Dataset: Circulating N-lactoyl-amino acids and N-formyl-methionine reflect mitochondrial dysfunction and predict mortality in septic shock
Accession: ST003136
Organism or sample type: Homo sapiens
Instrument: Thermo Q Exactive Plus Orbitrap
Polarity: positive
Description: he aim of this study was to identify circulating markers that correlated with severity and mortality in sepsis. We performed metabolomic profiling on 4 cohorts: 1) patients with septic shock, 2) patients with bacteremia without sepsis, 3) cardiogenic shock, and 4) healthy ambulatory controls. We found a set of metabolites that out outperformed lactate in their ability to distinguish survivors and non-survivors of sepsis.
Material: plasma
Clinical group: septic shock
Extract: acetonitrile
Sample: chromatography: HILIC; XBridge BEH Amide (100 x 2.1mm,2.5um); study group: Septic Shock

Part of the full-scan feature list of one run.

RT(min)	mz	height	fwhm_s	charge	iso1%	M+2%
4.51	200.997	3.2e5	20	-	-	-
4.51	359.124	2.7e5	7	-	-	-
4.51	104.992	2.6e5	14	-	-	-
4.51	951.912	2.3e5	5	1	30	-
4.51	465.169	2.0e5	5	-	-	-
4.51	430.161	1.9e5	10	-	-	-
4.51	165.076	1.7e5	5	-	-	-
4.51	347.095	1.4e5	6	-	-	-
4.51	120.102	1.3e5	5	-	-	-
4.51	213.063	1.2e5	5	-	-	-
4.51	159.065	9.5e4	6	-	-	-
4.51	98.071	9.4e4	14	-	-	-
4.51	386.124	9.1e4	7	-	-	-
4.51	192.102	8.3e4	5	-	-	-
4.51	127.087	7.6e4	6	-	-	-
4.51	99.067	7.4e4	11	-	-	-
4.51	321.078	7.4e4	5	-	-	-
4.51	206.040	7.2e4	5	-	-	-
4.51	288.087	7.1e4	10	-	-	-
4.51	501.198	6.7e4	7	-	-	-
4.51	74.071	6.6e4	5	-	-	-
4.51	188.176	6.4e4	11	-	-	-
4.51	817.817	5.9e4	8	-	-	-
4.51	457.161	5.5e4	7	-	-	-
4.51	100.039	5.4e4	11	-	-	-
4.51	161.071	5.2e4	7	-	-	-
4.53	132.066	1.2e6	4	-	-	-
4.53	154.047	6.7e5	5	-	-	-
4.53	800.847	3.9e5	22	-	-	-
4.53	184.037	2.1e5	5	-	-	-
4.53	857.801	1.4e5	5	-	-	-
4.53	90.055	1.3e5	13	-	-	-
4.53	128.954	1.0e5	6	-	-	-
4.53	72.044	8.6e4	6	-	-	-
4.53	398.253	6.1e4	6	-	-	-
4.53	170.118	6.1e4	11	-	-	-
4.53	477.213	5.4e4	10	-	-	-
4.55	102.055	6.8e5	7	-	-	-
4.55	85.028	3.5e5	6	-	-	-
4.55	508.138	3.2e5	5	-	-	-
4.55	148.043	2.7e5	6	-	-	-
4.55	151.058	2.3e5	5	-	-	-
4.55	87.026	2.2e5	5	-	-	-
4.55	102.037	1.8e5	5	-	-	-
4.55	243.139	1.4e5	5	-	-	-
4.55	240.120	1.2e5	5	-	-	-
4.55	134.031	1.1e5	5	-	-	-
4.55	217.118	1.1e5	6	-	-	-
4.55	220.151	9.0e4	5	-	-	-
4.55	247.079	8.1e4	6	-	-	-
4.57	418.024	1.3e6	5	-	-	-
4.57	519.088	1.0e6	5	1	17	-
4.57	200.128	9.0e5	7	-	-	-
4.57	390.009	6.3e5	4	-	-	-
4.57	771.381	2.5e5	5	-	-	-
4.57	148.114	1.8e5	6	-	-	-
4.59	898.150	1.2e6	4	-	-	-
4.59	629.496	6.5e5	5	2	57	-
4.59	983.239	6.5e5	5	1	54	27
4.59	744.176	3.9e5	9	-	-	-
4.59	211.028	2.1e5	8	-	-	-
4.59	195.113	1.4e5	5	-	-	-
4.61	224.116	1.2e6	6	-	-	-
4.61	126.012	8.5e5	6	-	-	-
4.61	125.004	7.8e5	6	-	-	-
4.61	491.114	7.6e5	4	-	-	-
4.61	732.186	6.2e5	8	2	97	-
4.61	876.168	6.2e5	5	-	-	-
4.61	258.024	6.0e5	6	-	-	-
4.61	156.023	6.0e5	5	-	-	-
4.61	227.005	5.9e5	5	-	-	-
4.61	324.058	5.8e5	6	-	-	-
4.61	167.027	4.7e5	6	-	-	-
4.61	563.352	2.9e5	6	-	-	-
4.61	352.053	2.9e5	8	-	-	-
4.61	120.281	2.7e5	6	-	-	-
4.61	85.088	2.7e5	6	-	-	-
4.61	156.011	2.6e5	7	-	-	-
4.61	86.095	2.6e5	7	-	-	-
4.61	112.021	2.4e5	5	-	-	-
4.61	368.048	2.4e5	6	-	-	-
4.61	183.033	2.4e5	7	-	-	-
4.61	140.999	2.1e5	6	-	-	-
4.61	485.123	1.9e5	9	-	-	-
4.63	624.226	9.1e5	5	-	-	-
4.63	972.248	5.4e5	5	2	72	-
4.63	144.092	4.6e5	6	-	-	-
4.63	249.181	3.9e5	5	-	-	-
4.63	243.065	3.9e5	6	-	-	-
4.63	184.528	3.3e5	6	-	-	-
4.63	182.025	2.8e5	5	-	-	-
4.63	198.525	2.6e5	6	-	-	-
4.63	260.149	2.4e5	5	-	-	-
4.63	86.095	2.4e5	8	-	-	-
4.63	222.183	1.8e5	7	-	-	-
4.65	352.244	5.6e5	5	-	-	-
4.65	273.121	5.0e5	5	-	-	-
4.65	262.178	4.9e5	6	-	-	-
4.65	299.137	4.8e5	5	-	-	-
4.65	236.162	4.2e5	6	-	-	-
4.65	275.197	3.2e5	5	-	-	-
4.65	379.201	1.2e5	9	-	-	-
4.65	751.162	1.1e5	7	-	-	-
4.65	613.359	1.0e5	12	-	-	-
4.67	281.198	1.2e6	7	2	29	-
4.67	156.042	9.4e5	8	-	-	-
4.67	182.058	4.9e5	7	-	-	-
4.67	102.055	3.1e5	6	-	-	-
4.67	248.199	2.5e5	6	-	-	-
4.67	343.223	2.4e5	5	-	-	-
4.67	561.390	2.4e5	5	-	-	-
4.67	317.207	2.3e5	7	-	-	-
4.67	117.390	2.0e5	5	-	-	-
4.67	118.789	1.9e5	7	-	-	-
4.67	143.164	1.8e5	8	-	-	-
4.67	983.740	1.6e5	7	-	-	-
4.67	328.139	9.8e4	15	-	-	-
4.69	118.130	5.8e5	13	-	-	-
4.69	743.177	5.7e5	11	2	81	-
4.71	156.077	5.8e5	18	-	-	-
4.71	503.615	4.3e5	8	-	-	-
4.71	129.102	3.3e5	5	-	-	-
4.71	511.102	8.2e4	7	-	-	-
4.73	98.096	1.1e6	6	-	-	-
4.73	605.624	5.1e5	7	2	64	-
4.73	178.086	4.8e5	6	-	-	-
4.73	440.006	2.1e5	8	-	-	-
4.75	94.065	1.3e6	6	-	-	-
4.75	708.135	8.3e5	7	1	32	-
4.75	418.025	8.1e5	9	1	15	13
4.75	182.072	4.7e5	5	-	-	-
4.75	177.134	4.4e5	5	-	-	-
4.75	505.108	4.1e5	11	-	-	-
4.75	118.072	3.3e5	5	-	-	-
4.75	686.154	2.5e5	7	-	-	-
4.75	708.637	2.4e5	5	2	113	-
4.75	913.155	2.3e5	6	-	-	-
4.75	126.066	1.9e5	5	-	-	-
4.75	433.999	1.8e5	8	-	-	-
4.75	203.151	1.6e5	8	-	-	-
4.75	645.349	1.2e5	15	-	-	-
4.75	811.147	8.4e4	5	-	-	-
4.77	277.212	5.3e5	7	-	-	-
4.77	251.197	4.8e5	7	-	-	-
4.77	244.079	4.4e5	11	-	-	-
4.77	799.842	3.7e5	8	-	-	-
4.77	226.045	3.7e5	6	-	-	-
4.77	427.024	3.0e5	6	-	-	-
4.77	258.109	2.9e5	5	-	-	-
4.77	148.114	2.4e5	7	-	-	-
4.77	104.689	1.6e5	7	-	-	-
4.77	137.060	1.4e5	6	-	-	-
4.77	103.530	1.3e5	8	-	-	-
4.77	172.083	1.2e5	6	-	-	-
4.77	243.985	1.1e5	5	-	-	-
4.77	109.065	1.1e5	5	-	-	-
4.77	815.816	1.1e5	6	-	-	-
4.77	141.041	9.8e4	11	-	-	-
4.77	164.071	9.3e4	7	-	-	-
4.79	286.128	6.7e5	5	-	-	-
4.79	204.063	6.6e5	7	-	-	-
4.79	118.065	5.6e5	6	-	-	-
4.79	958.935	5.4e5	6	1	26	-
4.79	526.245	4.5e5	9	1	37	-
4.79	228.010	4.1e5	7	-	-	-
4.79	121.065	4.1e5	5	-	-	-
4.79	183.078	3.2e5	7	-	-	-
4.79	799.110	2.7e5	6	-	-	-
4.79	433.032	2.7e5	6	-	-	-
4.79	201.160	2.6e5	6	-	-	-
4.79	348.069	2.6e5	7	-	-	-
4.79	307.026	2.5e5	6	-	-	-
4.79	107.049	2.2e5	6	-	-	-
4.79	320.197	2.1e5	11	-	-	-
4.79	99.055	1.6e5	14	-	-	-
4.79	116.107	1.5e5	6	-	-	-
4.79	103.054	1.2e5	6	-	-	-
4.79	223.108	1.1e5	5	-	-	-
4.79	306.030	9.4e4	5	-	-	-
4.79	194.102	9.0e4	13	-	-	-
4.81	347.095	7.3e5	7	-	-	-
4.81	490.174	7.1e5	5	1	29	-
4.81	219.098	5.6e5	6	-	-	-
4.81	246.108	5.4e5	7	-	-	-
4.81	255.134	3.7e5	5	-	-	-
4.81	246.095	3.1e5	6	-	-	-
4.81	168.044	2.9e5	6	-	-	-
4.81	512.157	2.8e5	5	-	-	-
4.81	245.948	2.4e5	6	-	-	-
4.81	257.053	2.4e5	6	-	-	-
4.81	408.074	2.1e5	5	-	-	-
4.81	349.073	1.3e5	6	-	-	-
4.81	318.191	1.2e5	5	-	-	-
4.81	168.063	1.1e5	8	-	-	-
4.81	202.119	8.3e4	11	-	-	-
4.81	92.037	7.5e4	21	-	-	-
4.81	339.141	7.5e4	6	-	-	-
4.81	188.071	7.2e4	5	-	-	-
4.81	228.232	5.2e4	11	-	-	-
4.83	160.037	9.1e5	5	-	-	-
